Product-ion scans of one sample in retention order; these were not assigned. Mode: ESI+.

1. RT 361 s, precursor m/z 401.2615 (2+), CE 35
89.059 19
170.170 10
173.459 100
227.612 10
245.635 13
265.120 10
287.157 9
559.883 11
716.192 12
780.519 12

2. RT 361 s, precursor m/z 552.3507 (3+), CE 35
173.458 40
173.466 25
177.111 46
221.137 46
229.651 27
295.540 26
535.455 100
610.274 30
834.125 28
1227.005 30

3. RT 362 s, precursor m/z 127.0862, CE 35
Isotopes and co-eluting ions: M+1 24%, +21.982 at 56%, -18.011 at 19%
54.954 9
85.076 100
86.862 11
109.076 9

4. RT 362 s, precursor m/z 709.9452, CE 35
87.044 25
89.060 100
133.086 78
177.113 19
221.138 20
496.272 43
524.519 16
552.333 28
608.397 20
664.458 34

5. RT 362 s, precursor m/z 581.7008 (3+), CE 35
173.462 100
177.111 34
221.138 16
282.278 34
299.304 17
537.534 44
744.392 13
835.132 13
932.947 13
1238.895 14

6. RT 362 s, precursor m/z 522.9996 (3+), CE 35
133.085 100
147.347 22
147.355 28
147.364 25
147.373 29
173.457 25
173.464 21
177.111 69
221.138 37
248.057 23

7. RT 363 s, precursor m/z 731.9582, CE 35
87.044 26
89.060 100
133.086 79
177.113 36
269.192 11
281.843 12
431.839 13

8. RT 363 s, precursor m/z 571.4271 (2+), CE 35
117.090 12
133.085 85
173.454 36
173.464 100
177.111 35
221.137 15
394.030 12
551.165 13
724.437 15
949.714 16

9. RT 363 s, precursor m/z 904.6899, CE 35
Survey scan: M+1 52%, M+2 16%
96.855 56
107.033 52
109.019 55
127.863 72
133.085 97
161.838 100
169.037 74
202.094 86
395.039 98
423.105 100

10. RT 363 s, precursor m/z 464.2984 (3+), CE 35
133.085 46
147.353 33
147.363 41
147.373 25
173.461 47
177.111 39
447.403 100
637.505 21
800.462 24
1253.484 22

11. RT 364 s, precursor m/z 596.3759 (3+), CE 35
173.459 100
177.111 11
199.125 12
221.137 13
251.664 11
548.882 11
560.280 11
579.481 39
1309.625 12
1754.821 11

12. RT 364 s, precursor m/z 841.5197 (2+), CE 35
147.339 48
147.348 47
147.355 100
147.364 71
147.373 51
147.381 48
173.460 73
210.148 41
245.845 43
329.159 41

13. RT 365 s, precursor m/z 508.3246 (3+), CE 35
133.085 68
159.594 11
173.460 100
177.111 27
199.124 13
221.137 31
338.528 13
438.932 13
470.060 13
491.429 50

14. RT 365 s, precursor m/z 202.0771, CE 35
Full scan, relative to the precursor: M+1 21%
52.308 4
57.673 3
109.354 4
111.580 4
135.602 4
165.256 4
173.454 8
173.463 28
184.471 3
202.077 100

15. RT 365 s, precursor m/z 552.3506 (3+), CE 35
173.459 100
177.111 94
363.826 34
523.242 32
535.456 77
569.297 36
983.589 36
1085.740 33
1351.725 31
1629.249 32

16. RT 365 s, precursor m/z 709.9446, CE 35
87.044 26
89.060 100
133.086 67
177.112 29
439.207 15
440.207 21
496.273 37
552.333 25
608.397 22
664.461 39

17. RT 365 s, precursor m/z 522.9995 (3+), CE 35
133.085 67
173.454 46
173.464 100
177.111 45
199.124 20
221.137 39
628.134 16
1116.945 15
1398.387 16
1546.510 17

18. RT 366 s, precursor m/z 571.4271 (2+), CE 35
133.085 100
134.089 17
173.455 66
173.465 78
177.111 54
177.613 17
199.124 22
221.137 42
341.340 14
874.971 14

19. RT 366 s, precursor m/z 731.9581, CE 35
87.044 25
89.060 100
102.068 9
105.856 9
125.077 9
133.086 60
177.112 22
221.138 14
370.956 9
447.060 12

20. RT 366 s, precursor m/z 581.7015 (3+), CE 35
168.626 23
173.459 100
177.112 52
282.277 52
299.305 41
337.754 26
416.387 26
537.533 95
837.599 26
1732.103 29

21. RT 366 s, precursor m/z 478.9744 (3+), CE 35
133.085 48
161.391 13
173.462 100
203.676 13
221.137 21
434.432 14
575.436 14
666.089 15
732.527 14
811.373 14

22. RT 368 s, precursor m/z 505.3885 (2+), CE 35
133.085 100
173.455 50
173.464 76
177.111 35
199.124 21
221.138 26
310.144 16
362.221 24
612.073 16
793.280 16

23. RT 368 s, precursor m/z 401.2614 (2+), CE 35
89.059 14
133.085 23
173.454 44
173.464 100
216.056 10
242.062 11
268.969 10
277.464 11
371.318 12
564.554 11

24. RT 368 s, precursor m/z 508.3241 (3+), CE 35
133.085 66
173.460 100
177.111 42
199.125 11
205.053 11
329.317 10
331.091 10
348.652 10
491.431 31
796.264 11

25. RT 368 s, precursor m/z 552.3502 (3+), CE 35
146.094 25
173.463 62
177.111 100
221.138 73
265.161 29
423.724 27
460.880 25
535.455 79
813.859 27
1644.064 25

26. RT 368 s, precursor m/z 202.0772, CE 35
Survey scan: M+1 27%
62.060 4
83.025 3
86.059 3
133.106 3
202.077 100

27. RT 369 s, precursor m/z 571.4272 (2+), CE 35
117.090 9
133.085 55
170.803 8
173.459 100
177.111 26
341.340 15
341.825 12
563.414 22
749.795 10
906.695 11

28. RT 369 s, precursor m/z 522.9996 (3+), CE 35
133.085 83
173.456 100
173.466 92
177.111 36
199.124 25
221.137 48
283.173 15
455.729 14
544.386 16
963.575 16

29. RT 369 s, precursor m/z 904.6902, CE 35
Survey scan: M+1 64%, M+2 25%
97.879 76
105.953 47
133.085 91
181.034 77
188.921 100
188.937 73
219.753 79
306.098 73
338.695 83
476.979 77

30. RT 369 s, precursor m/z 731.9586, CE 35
87.044 32
89.060 100
131.070 12
133.086 76
177.112 22
221.139 24
312.291 11
315.259 10
453.311 10
558.181 11

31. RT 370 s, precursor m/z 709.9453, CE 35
87.044 29
89.060 100
133.086 67
177.113 26
199.125 12
495.269 12
496.272 32
552.332 16
608.396 34
664.460 54

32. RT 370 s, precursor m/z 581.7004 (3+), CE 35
173.456 100
173.465 82
177.111 39
243.150 16
282.278 51
299.305 19
537.533 58
859.228 19
1516.678 18
1605.666 19

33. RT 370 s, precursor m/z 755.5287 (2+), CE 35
133.085 31
173.456 100
173.466 53
177.111 13
241.928 11
783.361 12
998.937 11
1054.958 13
1141.012 13
1165.814 11

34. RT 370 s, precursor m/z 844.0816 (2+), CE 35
147.342 57
147.350 77
147.359 63
147.369 45
147.377 42
173.459 100
177.111 45
198.591 36
262.269 34
1045.192 48

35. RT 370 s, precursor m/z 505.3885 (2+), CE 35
133.085 100
177.111 34
221.137 44
362.221 29
460.283 23
503.310 23
518.194 23
591.360 25
873.583 22
927.200 24

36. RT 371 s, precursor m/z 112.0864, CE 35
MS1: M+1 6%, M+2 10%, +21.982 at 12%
70.065 100

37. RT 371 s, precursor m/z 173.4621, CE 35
63.693 9
67.852 9
69.810 10
71.233 9
83.058 10
140.597 9
157.920 10
173.462 100

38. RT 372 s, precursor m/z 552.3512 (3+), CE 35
173.459 100
177.111 34
199.124 13
199.860 8
221.137 22
283.066 9
432.444 9
535.454 36
938.708 10
960.346 10

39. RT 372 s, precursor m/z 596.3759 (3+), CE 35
173.455 52
173.464 100
177.111 44
199.124 22
221.138 30
496.967 20
579.480 54
1570.505 21
1570.742 22
1741.760 21

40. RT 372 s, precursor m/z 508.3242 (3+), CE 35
133.085 100
147.335 20
147.353 35
147.362 32
173.463 42
177.111 58
199.124 28
221.137 29
491.429 71
822.042 23

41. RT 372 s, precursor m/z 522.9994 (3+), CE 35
133.085 100
173.455 35
173.464 100
177.112 54
199.124 22
221.137 23
313.942 18
832.307 18
991.803 18
1095.596 17

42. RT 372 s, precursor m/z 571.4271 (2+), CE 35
117.090 8
133.085 62
173.461 100
177.111 25
208.990 8
221.137 21
268.175 10
364.735 10
532.793 12
563.415 14

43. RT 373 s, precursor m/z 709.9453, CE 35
87.044 31
89.060 100
133.086 68
177.112 34
221.139 14
440.209 24
496.271 23
552.333 13
608.397 27
664.461 37

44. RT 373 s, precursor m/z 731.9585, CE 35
87.044 23
89.060 100
103.987 10
133.086 70
177.113 26
221.139 15
230.086 9
474.857 12
477.697 9

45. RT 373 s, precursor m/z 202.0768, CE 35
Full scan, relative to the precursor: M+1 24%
58.568 3
85.921 3
94.267 3
114.971 3
115.642 3
123.524 3
128.278 4
168.331 3
173.461 24
202.077 100

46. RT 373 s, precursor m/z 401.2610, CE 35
73.028 31
77.886 29
89.059 100
133.085 69
271.230 29

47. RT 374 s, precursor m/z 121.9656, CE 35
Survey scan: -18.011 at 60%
50.997 59
57.065 73
63.997 60
66.999 56
79.990 55
94.065 100
105.069 62

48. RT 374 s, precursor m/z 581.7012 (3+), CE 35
147.348 36
147.357 52
147.365 42
173.464 31
177.111 100
221.137 54
282.279 76
299.304 34
537.533 76
828.520 36

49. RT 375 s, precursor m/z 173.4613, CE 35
53.043 13
57.007 14
71.603 14
72.754 14
93.074 18
104.436 15
109.827 16
134.548 13
147.535 15
173.465 100

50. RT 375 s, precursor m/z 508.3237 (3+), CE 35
133.085 100
173.456 75
173.465 58
177.111 34
199.124 16
221.137 24
239.149 16
377.181 16
491.429 57
1148.838 16

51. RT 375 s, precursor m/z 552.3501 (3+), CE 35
155.099 14
173.460 100
177.111 68
221.137 46
239.147 13
283.174 13
535.456 36
764.373 13
821.523 15
1598.318 14

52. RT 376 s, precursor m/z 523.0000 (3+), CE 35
133.085 100
173.457 64
173.466 27
177.112 41
221.137 30
321.809 12
1024.593 13
1078.111 12
1223.413 15
1457.684 13

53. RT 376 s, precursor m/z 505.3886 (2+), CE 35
102.067 19
133.085 97
173.463 100
177.111 39
202.154 17
361.872 15
362.221 42
362.724 24
427.085 17
608.382 18

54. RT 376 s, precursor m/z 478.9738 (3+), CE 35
133.085 100
147.346 35
147.355 35
147.366 46
147.374 29
173.463 56
177.111 72
221.138 41
460.506 33
630.574 31

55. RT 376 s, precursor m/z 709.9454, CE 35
87.044 25
89.060 100
133.086 56
177.113 24
221.138 16
439.205 13
495.268 19
496.272 33
608.395 16
664.460 27

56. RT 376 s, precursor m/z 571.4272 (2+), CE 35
133.085 39
134.089 10
173.462 100
177.112 17
221.137 12
243.151 10
437.278 9
556.446 10
653.416 9
1138.085 9

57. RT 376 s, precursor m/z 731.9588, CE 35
87.044 29
89.060 100
120.093 8
133.086 66
137.017 7
164.969 8
177.112 19
199.125 10
217.759 7
221.139 14

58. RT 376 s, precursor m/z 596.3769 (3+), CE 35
147.334 32
147.350 35
147.360 57
147.367 55
173.460 56
177.111 100
221.137 73
422.857 35
579.481 70
988.891 41

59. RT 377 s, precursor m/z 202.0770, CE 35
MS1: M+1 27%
58.967 3
122.100 3
130.157 3
134.943 3
140.909 3
154.955 3
200.073 3
202.077 100

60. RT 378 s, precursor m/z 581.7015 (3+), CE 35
173.454 28
173.463 100
177.112 30
221.137 25
229.651 14
281.293 21
282.278 36
299.304 20
537.533 38
618.709 15

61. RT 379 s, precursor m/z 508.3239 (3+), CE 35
133.085 42
167.054 7
173.460 100
177.111 26
199.124 7
221.137 8
302.911 7
491.429 26
536.523 7
1177.588 7

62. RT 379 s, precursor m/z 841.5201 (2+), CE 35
173.455 48
173.464 100
177.111 24
213.736 16
238.697 15
239.394 16
409.717 18
429.037 17
585.498 17
774.644 21

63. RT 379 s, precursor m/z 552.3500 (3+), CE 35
147.350 30
147.358 39
147.368 34
173.457 30
177.111 100
221.138 36
421.240 29
535.454 75
841.660 29
951.701 29

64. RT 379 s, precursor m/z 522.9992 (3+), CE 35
133.085 62
173.459 100
177.111 37
199.125 13
221.137 24
714.456 10
804.314 10
1212.165 11
1346.265 11
1542.272 11

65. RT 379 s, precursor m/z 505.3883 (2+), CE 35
133.085 100
173.456 62
173.466 45
177.112 38
221.137 29
289.917 14
307.732 13
362.221 17
792.699 15
954.068 16

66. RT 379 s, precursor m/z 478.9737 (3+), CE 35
133.085 100
147.347 38
147.357 56
147.365 48
147.374 44
173.461 56
177.111 60
188.251 30
280.235 31
482.784 32

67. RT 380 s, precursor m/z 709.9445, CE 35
87.044 22
89.060 100
133.086 76
177.113 27
221.139 11
495.266 11
496.271 38
552.332 15
608.398 17
664.461 47

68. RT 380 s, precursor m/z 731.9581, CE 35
87.044 21
89.060 100
133.086 78
150.152 12
169.121 11
175.115 12
177.113 30
221.138 26
241.141 11
487.409 11

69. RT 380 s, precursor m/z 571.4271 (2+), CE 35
133.085 100
147.349 31
147.359 37
147.369 29
173.459 38
177.111 42
221.137 21
428.760 20
563.416 29
563.913 21

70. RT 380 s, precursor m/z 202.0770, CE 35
54.337 4
73.414 4
85.265 4
123.182 4
173.414 4
173.452 9
173.458 21
173.466 9
173.473 5
202.077 100

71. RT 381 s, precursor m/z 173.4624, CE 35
50.632 31
53.673 37
55.099 30
66.372 37
67.238 32
87.581 34
98.913 31
109.112 41
149.503 36
173.466 100

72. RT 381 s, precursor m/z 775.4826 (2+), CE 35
133.085 49
173.457 100
173.466 38
177.111 25
369.669 14
398.303 17
473.667 15
721.994 16
972.066 17
1457.460 16

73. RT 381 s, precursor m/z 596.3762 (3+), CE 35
151.551 10
173.460 100
177.111 17
297.776 10
426.896 10
579.481 29
638.609 11
969.628 13
1212.988 10
1366.466 10

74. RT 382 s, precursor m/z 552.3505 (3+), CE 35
173.455 79
173.465 100
177.111 54
221.137 50
243.150 38
535.453 36
904.571 17
960.881 19
974.892 24
1609.864 18

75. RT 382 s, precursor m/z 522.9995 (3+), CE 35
133.085 100
147.358 28
147.367 17
173.459 21
177.111 37
199.124 16
221.138 28
243.150 19
784.482 14
837.636 13

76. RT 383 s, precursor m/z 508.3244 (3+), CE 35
133.085 94
173.458 100
177.111 59
199.125 16
221.137 34
353.215 15
491.429 44
944.590 14
952.279 13
1419.099 14

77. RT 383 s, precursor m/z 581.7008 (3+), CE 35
147.344 31
147.354 49
147.362 46
173.463 49
177.111 100
199.125 45
221.137 86
282.278 56
299.304 32
537.534 85

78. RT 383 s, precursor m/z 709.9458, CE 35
87.044 27
89.060 100
133.086 81
177.113 31
221.138 12
259.162 11
440.207 14
496.272 29
608.397 16
664.462 24

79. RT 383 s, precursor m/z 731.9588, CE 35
87.044 21
89.060 100
133.086 72
177.113 29
199.126 8
201.991 9
221.139 13
310.323 8
328.030 9
696.281 8

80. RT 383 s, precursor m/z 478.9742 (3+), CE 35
133.085 100
147.345 19
147.355 26
147.363 20
173.459 35
177.111 33
221.137 19
243.150 17
393.136 17
1244.535 18

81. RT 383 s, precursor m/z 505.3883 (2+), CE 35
133.085 39
173.461 100
177.111 36
221.137 23
237.306 11
275.898 10
362.222 34
378.910 12
503.307 19
609.693 12

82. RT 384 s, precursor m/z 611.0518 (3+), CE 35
173.454 50
173.464 100
177.111 36
207.638 14
283.174 14
442.736 15
566.569 24
570.709 14
781.000 14
915.059 13

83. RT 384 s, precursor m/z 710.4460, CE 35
87.044 43
89.060 100
102.067 18
102.932 17
133.086 78
177.112 25
221.138 18
357.285 15
624.301 17
665.467 21

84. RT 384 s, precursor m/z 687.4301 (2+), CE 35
133.085 100
155.098 9
173.455 23
173.464 57
177.111 43
221.138 17
229.651 12
265.163 11
391.513 10
1094.237 9

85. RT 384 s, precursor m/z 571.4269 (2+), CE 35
133.085 59
134.089 15
173.459 100
177.111 27
199.124 12
217.764 9
221.137 16
412.309 11
684.099 9
688.552 9

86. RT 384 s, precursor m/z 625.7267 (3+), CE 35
173.462 100
177.111 96
221.137 87
309.191 57
312.182 54
497.156 55
554.254 50
900.972 57
1135.908 50
1845.991 59

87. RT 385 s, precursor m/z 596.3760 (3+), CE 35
173.453 17
173.462 100
177.111 38
199.124 20
221.137 15
308.636 12
426.070 11
579.480 28
733.983 12
1024.174 12

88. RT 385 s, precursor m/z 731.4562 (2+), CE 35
133.085 100
147.338 44
147.346 45
147.356 57
147.365 50
147.374 33
147.383 25
173.456 55
173.464 31
226.818 25

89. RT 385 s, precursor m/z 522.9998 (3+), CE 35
133.085 90
155.098 15
173.459 100
177.111 49
213.350 13
221.137 28
258.574 11
265.163 11
740.455 12
990.565 12

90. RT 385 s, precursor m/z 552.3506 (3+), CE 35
173.462 100
177.111 31
199.124 19
221.137 26
265.163 11
304.534 11
443.752 12
535.456 27
830.932 13
1090.231 11

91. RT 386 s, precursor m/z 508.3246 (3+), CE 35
133.085 76
173.460 100
177.111 42
199.125 16
221.138 30
239.147 8
452.915 8
491.430 31
823.438 9
945.972 8

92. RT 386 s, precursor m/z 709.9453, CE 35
87.044 23
89.060 100
102.068 7
133.086 66
177.113 26
221.138 8
265.165 7
496.273 17
594.798 7
664.459 17

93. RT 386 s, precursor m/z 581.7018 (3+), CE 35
173.454 25
173.464 100
177.111 66
199.124 43
221.138 55
243.150 20
282.278 41
537.533 37
621.375 19
1439.024 21

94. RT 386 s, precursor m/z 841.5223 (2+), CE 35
147.347 48
147.355 85
147.364 67
147.373 62
173.461 100
177.111 94
218.266 48
221.138 48
340.001 50
558.679 48

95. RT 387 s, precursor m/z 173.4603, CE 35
50.998 82
78.950 84
83.893 81
88.870 79
117.090 100
119.966 90

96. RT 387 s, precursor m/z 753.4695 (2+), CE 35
133.085 100
173.458 93
177.111 30
221.137 24
353.216 17
446.954 12
753.471 23
1103.777 12
1242.557 13
1489.974 12

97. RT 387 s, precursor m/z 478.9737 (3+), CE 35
133.085 100
147.352 31
147.362 39
147.372 27
173.460 38
177.111 43
383.083 23
461.576 25
714.964 24
911.641 27

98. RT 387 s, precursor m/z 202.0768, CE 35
87.055 3
101.058 3
120.933 4
202.077 100

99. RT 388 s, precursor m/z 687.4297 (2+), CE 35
133.085 77
173.461 100
177.111 25
199.124 10
221.138 11
222.567 8
687.438 8
782.831 9
848.351 9
1061.738 10

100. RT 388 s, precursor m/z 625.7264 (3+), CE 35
173.461 100
177.111 23
181.893 10
205.891 11
207.638 18
221.138 11
316.055 9
359.031 11
805.845 10
855.027 11

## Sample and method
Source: Homo sapiens
MS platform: Obitrap ID-X Tribrid
This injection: time: 219 days post-mortem; decomposition stage: Skeletonised; material: tibial bone; clinical group: deceased body donor; method: HILIC, positive ESI, metabolomics
Data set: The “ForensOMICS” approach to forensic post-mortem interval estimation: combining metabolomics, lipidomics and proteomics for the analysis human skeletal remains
